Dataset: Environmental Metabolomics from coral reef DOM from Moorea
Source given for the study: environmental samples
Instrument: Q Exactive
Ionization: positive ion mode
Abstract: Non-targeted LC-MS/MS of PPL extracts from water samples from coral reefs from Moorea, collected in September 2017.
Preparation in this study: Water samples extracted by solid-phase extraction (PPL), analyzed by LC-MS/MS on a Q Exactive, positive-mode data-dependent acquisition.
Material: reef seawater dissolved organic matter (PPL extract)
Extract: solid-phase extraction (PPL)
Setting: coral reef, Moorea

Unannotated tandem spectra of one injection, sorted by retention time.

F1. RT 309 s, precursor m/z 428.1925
ions <- data.frame(mz = c(222.077, 393.156, 107.049, 347.149, 375.144, 411.169, 176.071, 329.139, 230.085, 365.161, 287.128, 351.144, 361.129, 301.144, 333.134, 269.118, 357.133, 315.123, 301.107, 198.059, 305.139, 216.069),
  y = c(999, 393, 359, 247, 223, 215, 205, 156, 151, 125, 120, 113, 111, 111, 107, 106, 98, 97, 96, 92, 90, 81))

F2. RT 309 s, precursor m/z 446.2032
ions <- data.frame(mz = c(221.118, 155.034, 151.076, 173.045, 113.024, 85.029, 131.034, 175.076, 245.118, 95.013, 159.029, 297.112, 239.128, 287.128, 127.039, 305.139, 123.008, 191.056, 145.050, 357.135),
  y = c(999, 765, 558, 389, 250, 233, 174, 102, 99, 76, 71, 70, 54, 53, 49, 48, 45, 44, 44, 41))

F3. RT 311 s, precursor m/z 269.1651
ions <- data.frame(mz = c(252.139, 105.070, 148.076, 269.166, 122.097, 89.060),
  y = c(999, 299, 114, 91, 58, 53))

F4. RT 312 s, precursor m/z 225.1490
ions <- data.frame(mz = c(85.029, 207.138, 123.117, 99.044, 225.148, 107.086, 167.107, 123.081, 179.107, 183.138, 121.101, 207.103, 109.065, 151.076, 149.096, 95.086, 125.096, 165.091, 109.101, 161.096, 81.070, 165.128),
  y = c(999, 969, 675, 418, 322, 234, 216, 175, 166, 163, 155, 155, 148, 134, 114, 112, 102, 95, 85, 80, 78, 76))

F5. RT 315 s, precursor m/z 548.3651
ions <- data.frame(mz = c(89.060, 133.086, 99.081, 143.107, 87.044, 187.133, 177.112, 531.339, 81.070, 117.091, 99.044, 131.071, 447.348, 239.149, 107.071, 231.159),
  y = c(999, 706, 374, 215, 210, 202, 172, 166, 153, 57, 56, 49, 44, 43, 42, 41))

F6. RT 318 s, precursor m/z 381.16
ions <- data.frame(mz = c(381.155, 100.040, 363.142, 317.139, 345.171, 271.134, 345.134, 257.118, 303.124, 299.129, 229.122, 215.108, 299.165, 257.091, 243.139, 327.160, 335.150, 211.113, 171.118, 109.065, 289.149, 145.102),
  y = c(999, 601, 531, 414, 369, 365, 346, 342, 330, 326, 298, 297, 288, 272, 266, 251, 244, 241, 238, 233, 230, 227))

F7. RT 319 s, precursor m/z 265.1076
ions <- data.frame(mz = c(149.024, 207.066, 265.108, 161.060),
  y = c(999, 260, 226, 54))

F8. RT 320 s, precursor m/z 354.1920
ions <- data.frame(mz = c(337.165, 319.155, 187.054, 301.144, 273.149, 337.128, 275.164, 319.118, 322.129, 255.138, 259.133, 171.059, 336.146, 291.160, 283.133, 291.123, 175.112, 173.096, 336.184, 213.127, 273.113, 276.126),
  y = c(999, 390, 383, 346, 240, 193, 190, 182, 160, 158, 155, 152, 148, 146, 139, 134, 131, 131, 110, 104, 102, 101))

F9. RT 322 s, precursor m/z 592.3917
ions <- data.frame(mz = c(89.060, 133.086, 99.081, 177.113, 575.365, 87.044, 143.107, 81.070, 187.133, 239.149, 131.071),
  y = c(999, 770, 295, 200, 179, 160, 118, 98, 95, 76, 48))

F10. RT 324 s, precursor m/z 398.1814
ions <- data.frame(mz = c(363.145, 381.154, 317.139, 345.134, 335.150, 363.182, 345.171, 299.128, 303.123, 184.109, 289.144, 398.182, 271.134, 317.176, 257.118, 275.128, 299.164, 321.134, 349.130, 331.119, 229.123, 285.113),
  y = c(999, 731, 650, 521, 481, 440, 375, 315, 308, 270, 250, 228, 221, 217, 213, 201, 190, 179, 176, 176, 165, 165))

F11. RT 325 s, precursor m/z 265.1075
ions <- data.frame(mz = c(149.024, 207.066, 265.107, 247.182, 161.060, 247.133),
  y = c(999, 391, 181, 52, 45, 42))

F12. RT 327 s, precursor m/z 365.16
ions <- data.frame(mz = c(365.158, 347.185, 347.149, 301.144, 307.152, 329.138, 255.138, 319.155, 287.129, 283.133, 241.123, 199.112, 119.086, 329.175, 171.117, 173.097, 273.149, 273.115, 227.106, 333.141, 213.128, 185.096),
  y = c(999, 991, 688, 685, 596, 551, 446, 436, 400, 381, 373, 371, 362, 361, 358, 357, 350, 341, 337, 316, 315, 313))

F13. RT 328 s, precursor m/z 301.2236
ions <- data.frame(mz = c(301.225, 158.093, 177.091, 175.120, 121.065, 133.101, 163.076, 223.096, 181.086, 205.087, 195.102, 107.086, 135.081, 242.176, 95.049, 191.071, 191.107, 109.065, 131.086, 81.070, 93.070, 149.096),
  y = c(999, 288, 266, 204, 190, 179, 172, 169, 161, 158, 155, 149, 149, 148, 143, 142, 140, 138, 135, 135, 133, 132))

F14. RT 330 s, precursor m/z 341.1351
ions <- data.frame(mz = c(295.129, 176.095, 235.108, 245.117, 217.122, 323.149, 263.129, 259.133, 203.107, 231.102, 107.086, 231.138, 277.144, 305.139, 161.096, 145.102, 173.096, 177.091, 189.089, 175.112, 267.136, 291.124),
  y = c(999, 844, 713, 540, 512, 484, 477, 459, 439, 417, 400, 398, 392, 389, 374, 356, 354, 352, 350, 348, 345, 344))

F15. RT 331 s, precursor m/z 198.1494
ions <- data.frame(mz = c(198.149, 180.139, 152.144, 110.097, 109.101, 138.091, 170.154),
  y = c(999, 645, 188, 50, 43, 37, 29))

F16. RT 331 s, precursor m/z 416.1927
ions <- data.frame(mz = c(115.076, 133.086, 89.060, 381.154, 335.150, 87.044, 363.144, 321.134, 317.139, 303.123, 349.129, 353.161, 207.123, 275.128, 131.071, 367.139, 291.123, 289.144, 231.102, 257.118, 84.081, 331.118),
  y = c(999, 752, 545, 456, 313, 286, 282, 271, 227, 224, 202, 196, 192, 186, 172, 171, 163, 159, 158, 155, 147, 136))

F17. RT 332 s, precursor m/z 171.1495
ions <- data.frame(mz = c(171.149, 89.071, 83.086),
  y = c(999, 738, 116))

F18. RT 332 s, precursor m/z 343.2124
ions <- data.frame(mz = c(205.123, 179.107, 221.154, 251.128, 139.076, 107.049, 289.180, 107.086, 159.117, 149.096, 119.086, 203.144, 307.192, 165.091, 233.118, 249.149, 195.138, 187.112, 93.070, 217.159, 261.186, 133.101),
  y = c(999, 959, 891, 878, 698, 645, 607, 587, 567, 559, 533, 519, 510, 501, 484, 478, 469, 465, 457, 454, 427, 412))

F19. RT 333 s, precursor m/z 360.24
ions <- data.frame(mz = c(307.191, 325.202, 325.129, 289.180, 251.128, 297.133, 265.108, 149.096, 233.118, 205.123, 247.097, 279.123, 221.154, 325.165, 307.118, 307.154, 267.160, 311.113, 261.186, 107.086, 293.103, 179.107),
  y = c(999, 960, 884, 788, 749, 693, 598, 593, 584, 564, 560, 545, 514, 506, 490, 482, 477, 456, 453, 432, 415, 405))

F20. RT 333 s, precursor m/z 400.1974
ions <- data.frame(mz = c(365.160, 347.149, 319.154, 301.143, 383.174, 287.128, 365.122, 305.138, 337.165, 333.133, 329.139, 337.128, 319.117, 245.118, 273.148, 259.133, 241.124, 351.146, 119.086, 231.138, 217.122, 383.124),
  y = c(999, 721, 548, 505, 407, 383, 337, 330, 315, 307, 296, 294, 264, 264, 264, 250, 229, 211, 204, 203, 202, 202))

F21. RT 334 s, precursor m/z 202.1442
ions <- data.frame(mz = c(170.118, 125.096, 97.101, 107.086, 135.081, 153.091, 142.123, 83.086, 124.112, 152.107, 79.055, 93.070),
  y = c(999, 494, 320, 285, 245, 213, 133, 109, 95, 79, 66, 43))

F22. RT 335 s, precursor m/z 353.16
ions <- data.frame(mz = c(353.159, 335.150, 289.144, 317.139, 229.123, 275.129, 307.155, 257.118, 173.096, 271.133, 243.138, 187.113, 215.107, 145.102, 159.118, 171.117, 119.086, 157.102, 261.149, 201.091, 81.070, 105.070),
  y = c(999, 908, 886, 608, 557, 517, 497, 471, 468, 424, 420, 414, 410, 408, 391, 378, 377, 367, 353, 350, 348, 345))

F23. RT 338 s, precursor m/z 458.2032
ions <- data.frame(mz = c(423.166, 405.152, 377.161, 363.145, 345.134, 117.055, 299.128, 317.139, 359.149, 409.151, 391.139, 441.177, 331.154, 327.123, 395.174, 271.134, 151.076, 115.076, 99.044, 313.143, 447.348, 373.126),
  y = c(999, 927, 805, 664, 620, 588, 577, 567, 510, 471, 460, 448, 398, 389, 388, 379, 357, 355, 353, 337, 329, 326))

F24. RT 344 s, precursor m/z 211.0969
ions <- data.frame(mz = c(149.060, 105.034, 107.086, 99.044, 95.049, 105.070, 175.149, 133.102, 151.076, 119.086, 109.065, 135.117),
  y = c(999, 606, 160, 125, 103, 84, 59, 49, 49, 47, 44, 44))

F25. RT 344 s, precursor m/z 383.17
ions <- data.frame(mz = c(365.160, 319.155, 347.149, 173.096, 287.128, 273.149, 301.144, 305.139, 259.134, 348.152, 189.091, 191.107, 157.101, 241.124, 149.096, 109.065, 171.117, 245.118, 227.108, 161.096, 119.086, 219.101),
  y = c(999, 836, 757, 756, 734, 721, 712, 683, 661, 622, 619, 613, 559, 552, 546, 539, 536, 531, 513, 508, 496, 496))

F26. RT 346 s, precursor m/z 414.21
ions <- data.frame(mz = c(379.177, 379.139, 361.165, 333.171, 333.133, 127.076, 351.144, 315.159, 301.144, 136.043, 397.141, 319.118, 319.154, 343.155, 397.195, 117.055, 365.123, 287.165, 283.134, 315.123, 347.112, 361.128),
  y = c(999, 869, 865, 757, 672, 654, 641, 608, 576, 476, 471, 459, 456, 451, 440, 425, 404, 358, 357, 352, 349, 346))

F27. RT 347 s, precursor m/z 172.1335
ions <- data.frame(mz = c(109.101, 155.107, 119.086, 95.086, 137.096, 81.070, 83.086, 111.080),
  y = c(999, 139, 82, 67, 62, 50, 45, 40))

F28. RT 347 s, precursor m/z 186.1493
ions <- data.frame(mz = c(186.149, 137.096, 109.101, 95.086, 119.086, 154.123, 93.070, 91.054, 134.097, 136.112, 112.112, 81.070, 100.076, 79.055),
  y = c(999, 996, 844, 807, 555, 366, 245, 243, 166, 93, 62, 54, 52, 42))

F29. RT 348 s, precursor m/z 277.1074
ions <- data.frame(mz = c(121.029, 217.086, 259.097, 231.102, 123.044, 189.091, 135.081, 183.066, 121.065, 277.108, 171.081, 213.091, 259.136, 173.096, 161.096, 217.123, 157.101, 231.137, 185.096),
  y = c(999, 332, 242, 209, 183, 173, 121, 118, 84, 81, 74, 66, 50, 50, 49, 46, 44, 43, 41))

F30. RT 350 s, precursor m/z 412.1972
ions <- data.frame(mz = c(377.160, 331.154, 359.150, 395.172, 349.166, 313.143, 317.139, 285.149, 363.145, 299.128, 345.134, 271.133, 303.159, 289.144, 341.139, 359.187, 335.148, 412.198, 229.122, 157.102, 331.117, 199.112),
  y = c(999, 697, 530, 514, 322, 287, 261, 261, 260, 228, 217, 217, 186, 181, 174, 172, 164, 155, 147, 144, 144, 133))

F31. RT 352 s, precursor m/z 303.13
ions <- data.frame(mz = c(257.129, 285.124, 229.134, 303.134, 243.113),
  y = c(999, 523, 189, 164, 147))

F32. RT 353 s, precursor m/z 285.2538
ions <- data.frame(mz = c(285.254, 139.076, 207.102, 119.086, 165.091, 243.114, 195.138, 257.130, 93.070, 189.091, 193.086, 179.107, 161.097, 133.102, 235.097, 221.154, 147.081, 109.065, 107.086, 253.106, 267.124, 151.076),
  y = c(999, 152, 120, 118, 111, 109, 106, 104, 102, 96, 86, 86, 85, 85, 84, 84, 82, 78, 74, 71, 70, 67))

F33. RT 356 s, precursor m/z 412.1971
ions <- data.frame(mz = c(377.160, 395.171, 331.154, 359.149, 349.166, 363.145, 299.128, 313.143, 317.139, 285.149, 303.159, 271.133, 335.150, 345.134, 289.144, 377.199, 359.187, 229.123, 341.139, 243.139, 349.128, 215.108),
  y = c(999, 724, 664, 524, 477, 338, 335, 329, 302, 299, 293, 268, 265, 240, 237, 224, 215, 213, 211, 202, 185, 179))

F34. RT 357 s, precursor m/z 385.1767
ions <- data.frame(mz = c(188.107, 105.070, 122.097, 130.050, 234.113, 233.129, 205.134, 251.139, 107.049, 84.045, 187.123, 385.177, 367.166),
  y = c(999, 900, 733, 383, 356, 353, 333, 310, 232, 187, 82, 73, 54))

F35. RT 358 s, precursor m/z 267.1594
ions <- data.frame(mz = c(203.143, 249.149, 165.091, 175.148, 221.154, 107.086, 267.159, 249.113, 161.096, 121.101, 231.138, 147.081, 119.086, 207.102, 189.091, 193.086, 133.101, 135.081, 221.118, 120.081, 177.164, 175.076),
  y = c(999, 568, 539, 386, 365, 327, 325, 252, 225, 223, 222, 217, 208, 179, 175, 170, 169, 144, 140, 140, 138, 134))

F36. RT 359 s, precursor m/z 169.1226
ions <- data.frame(mz = c(93.070, 133.101, 111.081, 105.070, 107.086, 91.054, 151.112, 81.070, 123.117, 109.101, 109.065),
  y = c(999, 438, 179, 156, 112, 112, 105, 95, 74, 60, 49))

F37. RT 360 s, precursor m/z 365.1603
ions <- data.frame(mz = c(365.160, 99.044, 347.151, 301.145, 241.122, 347.189, 319.156, 329.177, 329.139, 213.127, 269.118, 287.130, 159.066, 255.139, 273.150, 119.086, 121.065, 157.101, 269.152, 199.112, 185.096, 227.143),
  y = c(999, 559, 515, 362, 359, 325, 303, 301, 300, 293, 292, 292, 291, 289, 280, 270, 263, 258, 254, 250, 247, 246))

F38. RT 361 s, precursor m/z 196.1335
ions <- data.frame(mz = c(178.123, 196.134, 164.107, 150.092),
  y = c(999, 999, 100, 97))

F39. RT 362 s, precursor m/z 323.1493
ions <- data.frame(mz = c(323.148, 305.139, 259.134, 245.118, 277.144, 305.175, 217.123, 287.165, 171.117, 157.102, 231.138, 199.112, 159.117, 175.113, 203.107, 145.102, 263.128, 161.096, 109.065, 189.128, 95.049, 287.129),
  y = c(999, 266, 200, 176, 173, 164, 151, 143, 123, 123, 123, 122, 118, 117, 115, 114, 113, 112, 110, 104, 104, 99))

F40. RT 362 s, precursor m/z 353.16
ions <- data.frame(mz = c(353.159, 335.148, 289.144, 229.123, 275.129, 159.117, 257.118, 173.096, 317.139, 215.107, 201.128, 307.154, 271.133, 243.139, 107.086, 247.133, 317.176, 187.112, 201.092, 177.092, 157.101, 318.172),
  y = c(999, 834, 743, 562, 561, 516, 508, 486, 486, 479, 458, 431, 422, 406, 399, 392, 384, 377, 374, 368, 367, 364))

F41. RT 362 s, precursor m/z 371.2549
ions <- data.frame(mz = c(371.255, 83.049, 336.152, 278.175, 187.112, 310.201, 275.128, 173.096, 123.081, 109.065, 107.086, 145.102, 97.065, 215.108, 335.149, 93.070, 135.080, 177.091, 293.139, 191.107, 133.102, 289.144),
  y = c(999, 207, 197, 153, 150, 145, 144, 139, 135, 135, 134, 114, 113, 110, 109, 108, 107, 107, 106, 105, 104, 102))

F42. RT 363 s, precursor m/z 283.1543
ions <- data.frame(mz = c(227.128, 163.112, 135.117, 283.153, 145.101, 95.086, 107.086, 181.123, 93.070, 121.101, 265.143, 251.128, 205.122, 119.086, 233.118, 223.132, 205.086, 81.070, 177.092, 247.133, 113.000, 191.107),
  y = c(999, 864, 552, 373, 371, 264, 234, 215, 206, 186, 177, 176, 174, 174, 142, 133, 131, 131, 111, 110, 110, 108))

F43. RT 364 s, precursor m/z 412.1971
ions <- data.frame(mz = c(377.160, 395.171, 359.149, 331.154, 349.166, 317.139, 313.144, 303.159, 299.128, 285.149, 363.144, 271.133, 345.134, 359.187, 289.144, 335.150, 243.139, 253.124, 377.199, 257.118, 99.044, 341.139),
  y = c(999, 678, 614, 586, 516, 324, 321, 279, 278, 257, 254, 235, 228, 226, 209, 195, 188, 185, 175, 165, 163, 161))

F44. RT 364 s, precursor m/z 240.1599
ions <- data.frame(mz = c(208.134, 176.107, 240.159, 191.107, 165.128, 136.076, 110.060, 133.101, 184.097),
  y = c(999, 336, 311, 172, 160, 78, 58, 52, 47))

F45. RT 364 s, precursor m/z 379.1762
ions <- data.frame(mz = c(379.176, 361.166, 315.160, 343.155, 301.144, 297.149, 283.133, 333.171, 121.065, 185.097, 269.154, 255.139, 199.112, 241.123, 171.117, 157.101, 173.097, 347.153, 259.131, 119.086, 361.126, 203.107),
  y = c(999, 711, 575, 552, 407, 406, 367, 326, 321, 318, 313, 308, 295, 294, 286, 284, 270, 267, 267, 263, 255, 255))

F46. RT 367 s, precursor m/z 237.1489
ions <- data.frame(mz = c(237.149, 159.117, 181.086, 219.138, 163.076, 177.128, 135.081, 137.060, 121.065, 131.086, 109.065, 93.070, 107.086, 99.044, 119.086, 133.101, 161.096, 139.076, 173.133, 121.101, 177.091, 149.097),
  y = c(999, 265, 148, 99, 97, 92, 74, 58, 57, 52, 49, 48, 37, 36, 36, 36, 35, 35, 33, 33, 32, 30))

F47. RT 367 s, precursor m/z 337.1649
ions <- data.frame(mz = c(337.164, 319.155, 273.149, 291.159, 301.143, 277.117, 203.107, 217.123, 157.102, 213.128, 259.134, 145.101, 173.096, 231.138, 161.096, 185.133, 171.117, 133.101, 199.113, 107.086, 159.117, 119.086),
  y = c(999, 783, 604, 495, 473, 458, 428, 398, 390, 388, 386, 384, 359, 357, 343, 341, 331, 323, 322, 313, 306, 302))

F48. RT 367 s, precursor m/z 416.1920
ions <- data.frame(mz = c(121.065, 152.107, 381.152, 153.111, 321.134, 303.123, 335.150, 367.139, 122.068, 363.142, 363.183, 349.128, 353.161, 381.200, 275.128, 215.107, 303.159, 317.139, 399.162, 289.144, 261.113, 237.072),
  y = c(999, 913, 852, 762, 686, 607, 590, 554, 546, 525, 521, 491, 478, 477, 448, 433, 380, 358, 354, 353, 353, 350))

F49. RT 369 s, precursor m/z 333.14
ions <- data.frame(mz = c(301.118, 273.124, 255.114, 333.142, 283.108, 315.159, 259.109, 240.090, 227.119, 95.087, 287.165, 315.130, 109.103, 189.164, 256.098, 81.072, 269.154, 119.088, 288.124, 241.098, 165.091, 228.091),
  y = c(999, 836, 388, 383, 298, 162, 129, 115, 98, 97, 88, 87, 85, 83, 83, 82, 80, 79, 79, 78, 70, 65))

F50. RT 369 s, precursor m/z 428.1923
ions <- data.frame(mz = c(393.151, 375.181, 347.149, 333.134, 365.160, 411.161, 393.193, 379.136, 375.144, 89.060, 133.086, 361.128, 301.144, 329.176, 287.128, 315.159, 259.133, 347.187, 315.123, 361.166, 351.145, 357.171),
  y = c(999, 834, 623, 582, 574, 574, 553, 548, 545, 539, 537, 503, 500, 495, 490, 435, 390, 369, 359, 356, 353, 331))

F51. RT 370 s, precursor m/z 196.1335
ions <- data.frame(mz = c(178.123, 196.134, 150.092, 164.107),
  y = c(999, 791, 106, 76))

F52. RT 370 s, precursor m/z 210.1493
ions <- data.frame(mz = c(210.149, 192.139, 150.092, 136.076, 154.086, 182.154, 178.087, 149.084, 140.071, 164.142),
  y = c(999, 959, 477, 159, 73, 73, 46, 44, 41, 41))

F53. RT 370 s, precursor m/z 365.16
ions <- data.frame(mz = c(365.159, 347.149, 301.144, 319.154, 241.122, 287.128, 329.176, 255.138, 347.187, 157.102, 333.142, 99.044, 105.070, 135.081, 213.128, 273.150, 107.086, 185.133, 119.086, 259.133, 159.117, 301.181),
  y = c(999, 529, 431, 418, 402, 386, 373, 352, 338, 321, 314, 313, 307, 300, 273, 271, 268, 266, 266, 261, 260, 256))

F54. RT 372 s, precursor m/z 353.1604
ions <- data.frame(mz = c(353.159, 335.149, 289.144, 229.123, 215.107, 317.139, 159.117, 243.138, 275.128, 173.096, 171.117, 307.154, 187.112, 317.175, 201.128, 271.133, 145.101, 135.081, 233.118, 107.086, 119.086, 105.070),
  y = c(999, 843, 811, 638, 626, 611, 601, 577, 572, 559, 538, 523, 521, 521, 489, 484, 482, 462, 456, 444, 425, 425))

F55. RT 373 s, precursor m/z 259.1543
ions <- data.frame(mz = c(125.096, 97.101, 189.112, 259.153, 203.128, 107.086, 135.081, 153.091, 83.086, 241.087, 171.102, 93.070, 81.070, 79.055, 157.123, 109.101, 164.079),
  y = c(999, 672, 449, 413, 399, 280, 198, 184, 163, 125, 115, 91, 88, 87, 58, 50, 48))

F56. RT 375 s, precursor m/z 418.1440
ions <- data.frame(mz = c(130.065, 172.043, 261.091, 327.116, 244.064, 215.086, 372.139),
  y = c(999, 281, 214, 76, 66, 57, 50))

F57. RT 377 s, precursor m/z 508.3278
ions <- data.frame(mz = c(508.330, 490.317, 110.097, 472.306, 434.329, 109.065, 135.081, 95.086, 99.044, 105.070, 89.060, 93.070, 416.319, 473.179, 107.086, 81.070, 91.055, 491.192, 95.049, 427.170, 165.092, 151.076),
  y = c(999, 525, 490, 139, 97, 56, 55, 53, 49, 46, 46, 46, 46, 43, 42, 41, 41, 41, 39, 33, 26, 26))

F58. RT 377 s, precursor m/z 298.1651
ions <- data.frame(mz = c(298.165, 97.065, 281.138, 263.128, 266.139, 135.044, 184.097, 107.049, 202.108, 114.092, 152.071, 170.081, 235.133, 217.123, 194.117, 153.055, 79.055, 125.060, 224.129, 203.107, 124.076, 221.118),
  y = c(999, 780, 150, 141, 125, 106, 102, 97, 93, 90, 90, 79, 75, 74, 66, 61, 60, 56, 56, 55, 53, 46))

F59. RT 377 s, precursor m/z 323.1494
ions <- data.frame(mz = c(323.148, 305.139, 259.133, 217.123, 305.175, 277.143, 245.117, 287.164, 231.138, 109.065, 157.101, 203.107, 119.086, 107.086, 145.101, 231.102, 199.113, 159.117, 171.117, 173.096, 175.112, 161.096),
  y = c(999, 722, 545, 533, 530, 528, 516, 498, 461, 436, 411, 399, 398, 380, 358, 354, 339, 332, 330, 326, 323, 305))

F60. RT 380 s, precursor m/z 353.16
ions <- data.frame(mz = c(353.160, 335.150, 275.128, 289.144, 215.107, 187.112, 247.133, 317.138, 159.117, 229.122, 257.118, 317.175, 307.155, 133.101, 243.138, 119.086, 335.185, 293.139, 107.086, 173.096, 201.128, 161.096),
  y = c(999, 753, 656, 642, 586, 549, 536, 528, 520, 499, 484, 466, 465, 463, 462, 456, 440, 433, 426, 420, 415, 411))

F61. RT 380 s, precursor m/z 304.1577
ions <- data.frame(mz = c(244.137, 304.158, 123.117, 88.040, 198.131, 81.070, 240.142, 121.101, 95.086, 122.027, 147.117, 287.130, 183.138, 215.110, 269.140, 165.128),
  y = c(999, 534, 165, 138, 118, 83, 72, 64, 57, 49, 47, 46, 45, 41, 40, 40))

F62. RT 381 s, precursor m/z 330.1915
ions <- data.frame(mz = c(312.181, 298.165, 97.065, 295.153, 313.133, 107.049, 135.044, 277.144, 263.127, 216.123, 281.137, 249.149, 235.133, 152.071, 217.122, 267.124, 198.113, 235.097, 184.098, 125.060, 295.117, 313.168),
  y = c(999, 707, 581, 355, 310, 264, 251, 222, 197, 191, 171, 163, 161, 154, 138, 134, 132, 130, 130, 126, 125, 122))

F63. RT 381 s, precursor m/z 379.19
ions <- data.frame(mz = c(283.108, 255.113, 315.133, 241.098, 227.118, 361.164, 301.143, 347.157, 343.154),
  y = c(999, 794, 537, 390, 62, 61, 50, 47, 46))
